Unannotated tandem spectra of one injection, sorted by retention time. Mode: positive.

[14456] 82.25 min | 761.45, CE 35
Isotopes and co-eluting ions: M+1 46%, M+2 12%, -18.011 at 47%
<peaks>
- 270.325 = 3
- 271.020 = 10
- 310.743 = 3
- 371.197 = 2
- 393.339 = 4
- 421.287 = 4
- 423.173 = 2
- 457.167 = 2
- 463.272 = 3
- 518.114 = 7
- 527.507 = 4
- 567.750 = 5
- 575.734 = 2
- 577.789 = 3
- 585.105 = 3
- 599.464 = 10
- 617.217 = 5
- 635.101 = 4
- 649.449 = 2
- 663.971 = 9
- 687.989 = 4
- 703.512 = 1
- 711.181 = 3
- 713.516 = 4
- 725.230 = 5
- 726.239 = 2
- 738.620 = 17
- 743.217 = 100
- 744.273 = 23
</peaks>

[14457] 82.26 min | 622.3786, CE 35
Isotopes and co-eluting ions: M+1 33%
<peaks>
- 254.982 = 1
- 263.260 = 5
- 279.052 = 1
- 281.076 = 2
- 293.697 = 2
- 298.725 = 2
- 315.284 = 2
- 317.386 = 3
- 323.264 = 2
- 347.345 = 1
- 349.329 = 2
- 353.414 = 9
- 359.086 = 5
- 371.282 = 24
- 376.901 = 2
- 389.388 = 14
- 407.204 = 16
- 425.054 = 100
- 443.000 = 6
- 465.137 = 1
- 467.175 = 2
- 468.545 = 2
- 530.465 = 1
- 532.035 = 1
- 535.184 = 3
- 554.824 = 1
- 558.586 = 2
- 561.305 = 2
- 577.413 = 8
- 578.562 = 4
- 581.299 = 1
- 586.226 = 2
- 587.186 = 4
- 591.625 = 2
- 598.673 = 2
- 604.554 = 5
</peaks>

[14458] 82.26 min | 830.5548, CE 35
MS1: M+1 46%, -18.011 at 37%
<peaks>
- 382.378 = 1
- 432.726 = 2
- 543.457 = 2
- 562.932 = 3
- 640.307 = 2
- 645.556 = 1
- 672.476 = 54
- 674.092 = 6
- 712.486 = 47
- 757.887 = 9
- 759.641 = 3
- 776.472 = 20
- 783.496 = 4
- 784.480 = 37
- 794.602 = 76
- 812.000 = 32
- 812.684 = 100
</peaks>

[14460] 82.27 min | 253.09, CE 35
<peaks>
- 81.011 = 4
- 103.119 = 3
- 103.899 = 3
- 110.840 = 3
- 121.031 = 3
- 122.929 = 5
- 125.110 = 5
- 129.005 = 8
- 141.021 = 9
- 151.004 = 100
- 152.036 = 14
- 154.981 = 14
- 157.184 = 6
- 164.973 = 2
- 166.950 = 3
- 169.081 = 12
- 175.174 = 14
- 179.141 = 18
- 182.134 = 2
- 186.236 = 2
- 191.152 = 4
- 193.105 = 7
- 195.205 = 4
- 195.985 = 4
- 197.049 = 15
- 207.158 = 14
- 209.225 = 5
- 211.121 = 8
- 217.078 = 15
- 225.236 = 23
- 226.244 = 7
- 232.213 = 7
- 235.266 = 86
- 238.056 = 20
- 239.271 = 2
- 244.965 = 3
</peaks>

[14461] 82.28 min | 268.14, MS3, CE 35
<peaks>
- 212.087 = 100
- 252.086 = 5
</peaks>

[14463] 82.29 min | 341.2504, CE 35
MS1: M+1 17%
<peaks>
- 121.030 = 1
- 135.146 = 1
- 137.034 = 1
- 149.080 = 2
- 159.015 = 1
- 161.034 = 2
- 187.181 = 1
- 203.044 = 1
- 217.002 = 2
- 231.197 = 2
- 247.239 = 6
- 295.108 = 1
- 305.144 = 2
- 323.311 = 100
</peaks>

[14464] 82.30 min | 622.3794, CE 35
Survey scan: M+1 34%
<peaks>
- 210.111 = 3
- 218.975 = 3
- 224.968 = 3
- 259.280 = 2
- 270.831 = 2
- 279.329 = 1
- 315.296 = 1
- 341.392 = 1
- 343.420 = 3
- 345.165 = 1
- 371.299 = 18
- 374.932 = 3
- 377.401 = 7
- 386.458 = 2
- 389.354 = 28
- 406.904 = 12
- 410.982 = 4
- 425.187 = 100
- 442.348 = 10
- 443.108 = 1
- 449.341 = 3
- 460.092 = 2
- 477.274 = 2
- 478.442 = 2
- 487.457 = 1
- 494.262 = 1
- 498.501 = 2
- 511.311 = 2
- 514.398 = 4
- 543.430 = 4
- 551.372 = 1
- 563.424 = 5
- 576.880 = 10
- 577.811 = 9
- 578.617 = 2
- 603.463 = 4
</peaks>

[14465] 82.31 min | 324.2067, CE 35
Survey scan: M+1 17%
<peaks>
- 212.098 = 4
- 268.127 = 100
</peaks>

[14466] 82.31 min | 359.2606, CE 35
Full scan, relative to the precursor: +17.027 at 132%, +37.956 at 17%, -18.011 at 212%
<peaks>
- 149.109 = 1
- 151.180 = 2
- 163.153 = 4
- 208.953 = 1
- 246.189 = 1
- 247.277 = 5
- 251.303 = 9
- 265.180 = 8
- 273.005 = 1
- 314.996 = 5
- 323.209 = 5
- 327.136 = 2
- 328.200 = 1
- 341.238 = 100
- 342.117 = 3
</peaks>

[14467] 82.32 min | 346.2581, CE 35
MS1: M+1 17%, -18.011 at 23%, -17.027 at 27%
<peaks>
- 112.916 = 6
- 175.190 = 5
- 176.091 = 4
- 177.173 = 6
- 181.166 = 11
- 183.122 = 8
- 189.013 = 6
- 197.080 = 12
- 205.122 = 9
- 209.055 = 7
- 210.851 = 20
- 213.060 = 6
- 219.104 = 8
- 224.902 = 17
- 226.276 = 6
- 239.230 = 7
- 241.234 = 9
- 247.004 = 6
- 251.125 = 4
- 251.801 = 4
- 253.105 = 10
- 269.325 = 6
- 279.035 = 15
- 289.103 = 4
- 293.287 = 70
- 296.839 = 18
- 299.824 = 9
- 301.104 = 5
- 302.885 = 4
- 309.901 = 24
- 310.827 = 19
- 315.035 = 12
- 328.156 = 100
- 329.138 = 71
- 337.046 = 18
- 341.962 = 5
</peaks>

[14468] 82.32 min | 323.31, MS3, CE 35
<peaks>
- 111.108 = 5
- 121.035 = 14
- 135.077 = 8
- 143.043 = 9
- 149.065 = 8
- 151.011 = 6
- 157.025 = 7
- 161.027 = 6
- 162.874 = 4
- 164.912 = 9
- 167.214 = 5
- 169.068 = 24
- 171.095 = 11
- 181.211 = 5
- 183.063 = 31
- 197.157 = 24
- 204.967 = 10
- 209.191 = 18
- 211.135 = 6
- 217.196 = 7
- 223.219 = 8
- 227.228 = 7
- 239.005 = 8
- 241.275 = 11
- 245.295 = 37
- 247.060 = 26
- 253.409 = 5
- 263.130 = 6
- 265.380 = 7
- 267.304 = 15
- 277.326 = 5
- 279.305 = 6
- 281.272 = 9
- 287.233 = 17
- 295.337 = 21
- 305.305 = 100
</peaks>

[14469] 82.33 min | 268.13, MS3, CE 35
<peaks>
- 212.057 = 100
- 252.182 = 5
</peaks>

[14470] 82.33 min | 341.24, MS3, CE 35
<peaks>
- 101.673 = 2
- 121.150 = 12
- 123.049 = 6
- 157.273 = 2
- 163.053 = 6
- 172.949 = 5
- 177.256 = 3
- 187.059 = 2
- 191.105 = 5
- 213.145 = 2
- 228.228 = 4
- 233.276 = 3
- 234.992 = 5
- 243.371 = 7
- 245.176 = 1
- 246.126 = 3
- 251.254 = 43
- 269.178 = 6
- 281.480 = 6
- 299.132 = 3
- 305.059 = 4
- 313.126 = 11
- 323.394 = 100
</peaks>

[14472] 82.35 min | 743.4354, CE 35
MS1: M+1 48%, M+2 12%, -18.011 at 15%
<peaks>
- 238.910 = 12
- 271.167 = 7
- 297.373 = 5
- 370.953 = 6
- 401.237 = 17
- 523.546 = 3
- 563.596 = 16
- 567.330 = 21
- 581.432 = 11
- 589.153 = 5
- 599.087 = 40
- 599.729 = 52
- 605.677 = 6
- 641.342 = 8
- 700.412 = 14
- 708.918 = 15
- 725.275 = 100
</peaks>

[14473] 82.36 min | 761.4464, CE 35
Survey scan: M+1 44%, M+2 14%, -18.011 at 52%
<peaks>
- 349.260 = 13
- 355.151 = 28
- 375.084 = 14
- 406.421 = 38
- 417.462 = 40
- 423.198 = 37
- 425.515 = 21
- 496.533 = 29
- 502.725 = 20
- 520.695 = 11
- 552.457 = 45
- 567.825 = 40
- 577.832 = 17
- 582.604 = 77
- 599.326 = 58
- 600.278 = 31
- 626.759 = 97
- 637.250 = 31
- 644.804 = 26
- 664.976 = 100
- 673.881 = 55
- 692.385 = 57
- 698.253 = 45
- 722.026 = 23
- 725.444 = 71
- 735.159 = 47
- 743.497 = 60
- 744.230 = 46
- 744.939 = 20
</peaks>

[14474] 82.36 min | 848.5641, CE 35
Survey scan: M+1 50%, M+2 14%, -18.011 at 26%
<peaks>
- 523.158 = 6
- 562.183 = 2
- 587.429 = 4
- 590.949 = 1
- 689.621 = 1
- 707.593 = 1
- 708.615 = 4
- 712.487 = 5
- 730.715 = 4
- 732.312 = 11
- 744.096 = 2
- 747.664 = 11
- 750.351 = 3
- 773.912 = 7
- 780.419 = 2
- 794.346 = 2
- 804.263 = 4
- 811.460 = 5
- 812.185 = 7
- 813.109 = 12
- 820.670 = 4
- 829.988 = 36
- 830.632 = 100
- 831.507 = 9
</peaks>

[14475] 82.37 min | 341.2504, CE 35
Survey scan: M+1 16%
<peaks>
- 109.058 = 1
- 135.048 = 1
- 146.984 = 2
- 156.933 = 1
- 161.056 = 2
- 163.115 = 1
- 205.230 = 1
- 217.080 = 1
- 231.167 = 1
- 245.163 = 2
- 247.283 = 5
- 305.305 = 3
- 323.277 = 100
</peaks>

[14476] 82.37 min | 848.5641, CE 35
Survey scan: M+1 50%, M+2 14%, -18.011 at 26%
<peaks>
- 270.180 = 8
- 400.137 = 10
- 524.375 = 2
- 543.573 = 3
- 551.341 = 23
- 566.374 = 3
- 567.578 = 3
- 588.971 = 16
- 615.329 = 3
- 623.743 = 10
- 672.193 = 7
- 689.434 = 6
- 708.499 = 9
- 729.372 = 3
- 730.672 = 10
- 746.291 = 5
- 770.784 = 4
- 773.262 = 8
- 777.954 = 8
- 788.113 = 4
- 795.131 = 4
- 801.474 = 7
- 803.419 = 8
- 805.392 = 9
- 811.695 = 5
- 812.362 = 6
- 813.428 = 23
- 830.597 = 47
- 831.408 = 100
- 832.134 = 6
- 832.762 = 5
</peaks>

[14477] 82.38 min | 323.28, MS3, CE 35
<peaks>
- 119.033 = 5
- 121.016 = 13
- 139.277 = 3
- 142.991 = 3
- 145.006 = 5
- 148.976 = 7
- 157.069 = 11
- 163.278 = 5
- 166.978 = 12
- 169.089 = 25
- 173.385 = 3
- 181.066 = 4
- 183.101 = 37
- 185.121 = 9
- 187.334 = 6
- 195.080 = 5
- 197.247 = 11
- 199.426 = 14
- 203.146 = 13
- 205.412 = 10
- 209.062 = 14
- 211.336 = 7
- 218.980 = 6
- 223.215 = 6
- 227.076 = 5
- 237.248 = 3
- 239.367 = 8
- 243.042 = 4
- 245.419 = 64
- 247.256 = 44
- 253.308 = 3
- 265.483 = 7
- 267.199 = 9
- 277.386 = 8
- 295.416 = 19
- 305.331 = 100
</peaks>

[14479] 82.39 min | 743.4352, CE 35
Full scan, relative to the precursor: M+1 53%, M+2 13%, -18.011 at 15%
<peaks>
- 405.352 = 38
- 423.384 = 7
- 464.199 = 9
- 556.829 = 7
- 562.935 = 25
- 581.720 = 18
- 589.701 = 19
- 599.448 = 59
- 669.365 = 17
- 672.996 = 9
- 689.570 = 11
- 707.305 = 13
- 725.201 = 100
</peaks>

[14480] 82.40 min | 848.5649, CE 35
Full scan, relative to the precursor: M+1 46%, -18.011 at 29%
<peaks>
- 327.159 = 2
- 335.998 = 1
- 356.898 = 5
- 373.096 = 1
- 532.377 = 2
- 621.370 = 1
- 650.254 = 1
- 672.477 = 3
- 690.810 = 2
- 708.264 = 2
- 753.256 = 3
- 793.704 = 2
- 794.426 = 7
- 812.194 = 9
- 812.802 = 8
- 830.537 = 100
- 831.520 = 2
</peaks>

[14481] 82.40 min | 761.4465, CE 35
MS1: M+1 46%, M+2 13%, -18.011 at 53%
<peaks>
- 365.252 = 7
- 368.916 = 11
- 407.379 = 15
- 437.140 = 4
- 440.176 = 6
- 487.368 = 8
- 502.749 = 18
- 566.661 = 18
- 577.582 = 8
- 585.334 = 18
- 599.369 = 26
- 634.262 = 11
- 644.425 = 16
- 673.753 = 24
- 715.959 = 6
- 726.416 = 10
- 743.861 = 100
</peaks>

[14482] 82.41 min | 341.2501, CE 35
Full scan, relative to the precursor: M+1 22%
<peaks>
- 120.998 = 1
- 135.132 = 2
- 146.975 = 1
- 161.028 = 2
- 163.182 = 1
- 175.029 = 1
- 189.066 = 1
- 203.175 = 1
- 217.106 = 1
- 231.156 = 1
- 245.258 = 1
- 247.245 = 4
- 305.280 = 2
- 323.294 = 100
</peaks>

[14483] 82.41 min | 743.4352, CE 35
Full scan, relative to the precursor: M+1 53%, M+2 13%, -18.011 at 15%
<peaks>
- 341.253 = 4
- 352.715 = 4
- 353.360 = 6
- 385.375 = 11
- 444.367 = 36
- 446.803 = 5
- 461.282 = 15
- 505.523 = 5
- 533.011 = 5
- 571.643 = 6
- 577.394 = 4
- 585.271 = 4
- 586.287 = 24
- 594.659 = 18
- 600.426 = 45
- 602.950 = 11
- 604.478 = 4
- 615.802 = 6
- 626.417 = 21
- 639.453 = 11
- 668.422 = 15
- 682.382 = 6
- 683.776 = 4
- 687.469 = 8
- 691.146 = 3
- 698.643 = 23
- 701.374 = 12
- 709.730 = 4
- 725.559 = 3
- 726.964 = 100
- 727.598 = 18
- 740.400 = 6
</peaks>

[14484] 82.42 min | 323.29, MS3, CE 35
<peaks>
- 94.999 = 5
- 106.973 = 3
- 109.128 = 3
- 119.025 = 3
- 121.034 = 7
- 128.721 = 4
- 135.236 = 6
- 137.039 = 6
- 143.077 = 7
- 149.216 = 6
- 152.904 = 4
- 156.940 = 5
- 165.144 = 4
- 169.058 = 10
- 170.923 = 5
- 183.172 = 12
- 185.220 = 8
- 189.135 = 6
- 195.141 = 5
- 197.160 = 14
- 203.038 = 4
- 206.927 = 4
- 209.022 = 8
- 211.091 = 3
- 223.186 = 3
- 225.076 = 5
- 235.285 = 4
- 245.286 = 28
- 247.289 = 31
- 253.204 = 4
- 267.337 = 7
- 277.335 = 7
- 282.210 = 3
- 287.509 = 4
- 295.160 = 6
- 305.303 = 100
</peaks>

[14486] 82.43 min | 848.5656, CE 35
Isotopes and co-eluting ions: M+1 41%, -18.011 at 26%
<peaks>
- 349.038 = 2
- 362.434 = 1
- 373.375 = 2
- 444.376 = 6
- 467.215 = 1
- 483.650 = 1
- 621.927 = 1
- 641.454 = 4
- 650.515 = 3
- 670.357 = 2
- 672.446 = 7
- 689.544 = 1
- 690.573 = 3
- 712.302 = 4
- 729.726 = 5
- 730.708 = 2
- 743.242 = 4
- 750.857 = 5
- 776.071 = 3
- 800.705 = 2
- 802.601 = 3
- 806.387 = 1
- 812.341 = 19
- 816.414 = 1
- 821.139 = 3
- 823.707 = 2
- 829.369 = 13
- 830.483 = 100
</peaks>

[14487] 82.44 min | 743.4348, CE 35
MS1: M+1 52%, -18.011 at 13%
<peaks>
- 239.150 = 26
- 385.406 = 9
- 397.485 = 14
- 404.675 = 7
- 415.138 = 10
- 423.775 = 3
- 438.234 = 18
- 454.519 = 12
- 504.175 = 4
- 511.348 = 5
- 521.344 = 3
- 581.469 = 9
- 599.273 = 100
- 599.929 = 5
- 601.957 = 11
- 627.573 = 8
- 653.136 = 14
- 665.516 = 4
- 669.515 = 13
- 699.862 = 5
- 705.260 = 11
- 707.653 = 8
- 715.947 = 5
- 719.142 = 23
- 725.714 = 27
</peaks>

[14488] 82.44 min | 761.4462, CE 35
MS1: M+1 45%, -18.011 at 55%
<peaks>
- 282.959 = 7
- 374.160 = 16
- 402.424 = 14
- 461.833 = 7
- 482.225 = 6
- 488.740 = 7
- 577.515 = 16
- 578.315 = 5
- 579.588 = 5
- 583.769 = 14
- 584.384 = 17
- 585.470 = 6
- 600.400 = 29
- 603.498 = 4
- 616.026 = 43
- 659.337 = 5
- 708.447 = 9
- 726.984 = 10
- 730.561 = 25
- 744.220 = 100
- 745.728 = 17
</peaks>

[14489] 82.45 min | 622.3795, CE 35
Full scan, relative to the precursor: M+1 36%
<peaks>
- 213.080 = 6
- 245.078 = 3
- 261.045 = 4
- 389.192 = 20
- 411.471 = 7
- 421.208 = 3
- 425.338 = 100
- 505.662 = 10
- 604.254 = 7
</peaks>

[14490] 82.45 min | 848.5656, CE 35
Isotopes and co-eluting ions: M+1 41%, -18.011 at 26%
<peaks>
- 370.072 = 21
- 513.438 = 5
- 565.797 = 6
- 579.536 = 11
- 588.945 = 4
- 673.531 = 8
- 691.467 = 4
- 700.431 = 8
- 713.578 = 6
- 803.183 = 8
- 813.550 = 35
- 823.036 = 10
- 831.662 = 100
- 832.590 = 7
</peaks>

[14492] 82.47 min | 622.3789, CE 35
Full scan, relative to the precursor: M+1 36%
<peaks>
- 279.080 = 1
- 319.263 = 2
- 327.268 = 1
- 347.354 = 2
- 353.146 = 1
- 361.213 = 1
- 371.345 = 5
- 377.271 = 1
- 389.354 = 4
- 407.096 = 8
- 425.210 = 100
- 460.203 = 2
- 526.142 = 1
- 544.454 = 2
- 569.291 = 1
- 577.441 = 4
- 578.378 = 3
- 586.199 = 1
- 604.521 = 5
</peaks>

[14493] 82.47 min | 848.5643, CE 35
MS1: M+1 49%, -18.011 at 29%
<peaks>
- 372.207 = 2
- 372.965 = 4
- 453.358 = 3
- 487.221 = 2
- 530.645 = 2
- 605.375 = 2
- 691.292 = 3
- 701.293 = 2
- 705.668 = 6
- 718.390 = 5
- 738.832 = 4
- 744.120 = 3
- 748.887 = 8
- 776.596 = 8
- 805.781 = 4
- 813.633 = 14
- 814.330 = 7
- 831.465 = 100
- 832.568 = 14
</peaks>

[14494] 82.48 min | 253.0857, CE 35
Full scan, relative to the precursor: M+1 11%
<peaks>
- 96.957 = 5
- 123.054 = 3
- 133.089 = 2
- 137.082 = 6
- 141.068 = 6
- 147.187 = 3
- 149.169 = 3
- 151.012 = 100
- 152.050 = 9
- 155.066 = 4
- 156.914 = 4
- 159.184 = 3
- 159.830 = 4
- 161.165 = 2
- 165.185 = 3
- 166.886 = 4
- 168.950 = 4
- 175.053 = 5
- 177.169 = 5
- 179.184 = 7
- 180.168 = 2
- 181.139 = 3
- 183.170 = 6
- 188.850 = 3
- 193.124 = 8
- 197.067 = 16
- 199.027 = 7
- 209.132 = 4
- 210.142 = 2
- 211.082 = 15
- 217.156 = 20
- 225.193 = 10
- 233.246 = 5
- 235.169 = 75
- 238.115 = 23
- 239.239 = 2
</peaks>

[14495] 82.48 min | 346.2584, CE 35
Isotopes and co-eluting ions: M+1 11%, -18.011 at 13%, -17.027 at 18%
<peaks>
- 112.915 = 2
- 123.052 = 3
- 126.879 = 3
- 137.098 = 3
- 152.043 = 3
- 159.074 = 2
- 161.144 = 7
- 171.119 = 6
- 179.142 = 4
- 188.881 = 2
- 192.999 = 2
- 197.246 = 7
- 198.047 = 3
- 205.121 = 4
- 210.943 = 3
- 212.977 = 3
- 223.213 = 3
- 227.094 = 2
- 233.191 = 10
- 235.100 = 9
- 241.143 = 15
- 243.224 = 5
- 251.121 = 6
- 257.273 = 7
- 269.254 = 8
- 275.222 = 17
- 279.280 = 17
- 280.177 = 3
- 281.101 = 3
- 293.103 = 5
- 295.066 = 3
- 297.207 = 4
- 311.349 = 4
- 315.140 = 12
- 328.242 = 100
- 329.112 = 37
</peaks>

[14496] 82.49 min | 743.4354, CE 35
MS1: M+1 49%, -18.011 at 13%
<peaks>
- 309.052 = 5
- 424.468 = 3
- 492.420 = 8
- 499.309 = 3
- 524.363 = 3
- 551.356 = 4
- 557.298 = 5
- 578.487 = 14
- 582.620 = 5
- 621.361 = 4
- 626.406 = 11
- 630.543 = 8
- 681.143 = 8
- 683.642 = 3
- 702.039 = 4
- 708.305 = 11
- 722.138 = 13
- 726.439 = 100
- 727.289 = 58
</peaks>

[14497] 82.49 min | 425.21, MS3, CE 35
<peaks>
- 133.352 = 2
- 163.034 = 3
- 179.085 = 13
- 195.255 = 6
- 199.257 = 2
- 243.180 = 3
- 245.323 = 2
- 247.205 = 5
- 259.203 = 4
- 261.347 = 13
- 262.829 = 2
- 263.440 = 6
- 275.340 = 4
- 279.226 = 2
- 293.270 = 5
- 295.167 = 6
- 305.373 = 3
- 311.208 = 9
- 313.363 = 16
- 317.207 = 2
- 331.562 = 4
- 341.191 = 26
- 345.709 = 4
- 353.456 = 5
- 359.206 = 100
- 371.430 = 13
- 377.403 = 10
- 379.589 = 4
- 389.413 = 9
- 407.471 = 16
</peaks>

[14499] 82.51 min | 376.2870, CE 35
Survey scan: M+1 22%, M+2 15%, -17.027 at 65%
<peaks>
- 142.886 = 2
- 150.972 = 1
- 166.844 = 1
- 177.099 = 8
- 214.801 = 2
- 219.274 = 3
- 239.761 = 3
- 271.118 = 1
- 277.126 = 8
- 281.090 = 5
- 294.930 = 7
- 299.168 = 6
- 309.276 = 2
- 318.213 = 3
- 323.763 = 5
- 325.937 = 5
- 326.769 = 22
- 328.819 = 3
- 332.651 = 5
- 338.150 = 3
- 341.130 = 92
- 346.876 = 10
- 349.113 = 2
- 357.819 = 22
- 358.440 = 9
- 359.072 = 100
- 365.855 = 3
</peaks>

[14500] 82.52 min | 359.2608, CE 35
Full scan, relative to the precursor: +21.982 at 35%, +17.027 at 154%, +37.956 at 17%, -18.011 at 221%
<peaks>
- 106.973 = 3
- 200.919 = 4
- 240.916 = 4
- 247.098 = 3
- 250.822 = 10
- 255.260 = 1
- 265.272 = 15
- 277.190 = 2
- 309.701 = 2
- 312.892 = 4
- 318.038 = 6
- 323.117 = 11
- 325.842 = 3
- 341.308 = 100
</peaks>

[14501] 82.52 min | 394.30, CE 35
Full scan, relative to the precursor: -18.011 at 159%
<peaks>
- 128.046 = 8
- 130.853 = 13
- 149.064 = 3
- 195.246 = 4
- 197.047 = 5
- 201.059 = 6
- 207.218 = 4
- 223.963 = 5
- 235.809 = 2
- 239.165 = 11
- 243.229 = 3
- 246.182 = 5
- 270.988 = 13
- 274.315 = 11
- 278.141 = 11
- 298.202 = 12
- 322.312 = 2
- 327.158 = 6
- 329.191 = 3
- 341.315 = 48
- 343.337 = 3
- 345.129 = 19
- 346.165 = 2
- 351.164 = 8
- 353.149 = 6
- 359.001 = 14
- 375.241 = 9
- 376.171 = 100
- 377.347 = 22
</peaks>

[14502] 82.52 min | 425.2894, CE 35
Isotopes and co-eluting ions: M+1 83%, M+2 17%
<peaks>
- 131.159 = 2
- 136.853 = 3
- 161.050 = 2
- 175.225 = 2
- 191.159 = 3
- 201.243 = 2
- 217.120 = 3
- 221.201 = 2
- 223.030 = 2
- 243.151 = 16
- 245.308 = 2
- 253.039 = 2
- 261.239 = 9
- 263.253 = 11
- 275.261 = 2
- 279.232 = 4
- 281.338 = 7
- 287.279 = 2
- 299.165 = 5
- 303.073 = 4
- 309.215 = 2
- 313.347 = 9
- 323.376 = 8
- 325.348 = 5
- 329.339 = 2
- 330.318 = 2
- 337.292 = 2
- 338.086 = 3
- 341.271 = 33
- 359.413 = 100
- 361.349 = 2
- 371.434 = 19
- 377.291 = 5
- 389.269 = 16
- 407.193 = 30
- 407.874 = 2
</peaks>

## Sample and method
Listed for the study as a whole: food metagenome, blank sample
Instrument: LTQ-FT (Thermo Fisher Scientific)
This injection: food: Tofu; organism: food metagenome
Title: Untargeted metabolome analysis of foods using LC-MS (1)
